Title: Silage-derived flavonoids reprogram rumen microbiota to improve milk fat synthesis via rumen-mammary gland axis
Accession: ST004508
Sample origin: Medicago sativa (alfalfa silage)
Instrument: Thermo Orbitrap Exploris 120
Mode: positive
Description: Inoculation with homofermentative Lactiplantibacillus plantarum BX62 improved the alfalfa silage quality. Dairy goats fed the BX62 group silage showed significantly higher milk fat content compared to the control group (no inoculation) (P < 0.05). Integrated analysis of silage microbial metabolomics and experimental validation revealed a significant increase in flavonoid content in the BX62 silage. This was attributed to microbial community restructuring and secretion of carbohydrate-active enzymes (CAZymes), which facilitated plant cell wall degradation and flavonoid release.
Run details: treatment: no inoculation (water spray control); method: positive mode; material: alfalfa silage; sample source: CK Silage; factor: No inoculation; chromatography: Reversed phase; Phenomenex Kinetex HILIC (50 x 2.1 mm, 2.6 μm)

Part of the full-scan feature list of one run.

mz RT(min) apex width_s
457.3309 5.26 2.0e6 18
367.3203 5.26 1.9e6 3
691.3487 5.26 1.7e6 2
296.2946 5.26 1.6e6 2
277.2159 5.27 3.9e6 4
742.5678 5.27 2.7e6 3
523.4150 5.27 1.9e6 3
747.5225 5.27 1.4e6 4
590.4780 5.27 1.3e6 3
293.2108 5.28 3.5e6 3
747.4085 5.28 1.7e6 4
219.1741 5.28 1.3e6 3
745.3962 5.28 3.1e6 5
363.3255 5.28 1.8e6 3
596.5094 5.29 7.8e6 3
573.4317 5.29 7.7e6 3
698.5410 5.29 4.7e6 3
533.4139 5.29 3.3e6 3
887.4939 5.29 2.9e6 7
351.3255 5.29 2.7e6 3
681.5134 5.29 2.0e6 2
387.3254 5.29 1.8e6 3
594.4942 5.29 1.6e6 2
459.3630 5.29 1.5e6 2
749.3902 5.29 1.4e6 3
489.3138 5.29 1.3e6 2
307.2416 5.29 1.3e6 2
345.2573 5.29 1.3e6 3
80.0493 5.30 4.0e6 18
537.4097 5.30 2.3e6 5
70.5921 5.30 2.1e6 3
363.2890 5.30 1.8e6 3
703.4960 5.30 1.7e6 2
422.3627 5.30 1.6e6 4
532.4067 5.30 1.3e6 3
665.3320 5.30 1.3e6 5
407.3150 5.31 1.4e6 4
552.4819 5.32 9.5e6 3
507.4249 5.32 9.5e6 3
529.4074 5.32 7.9e6 3
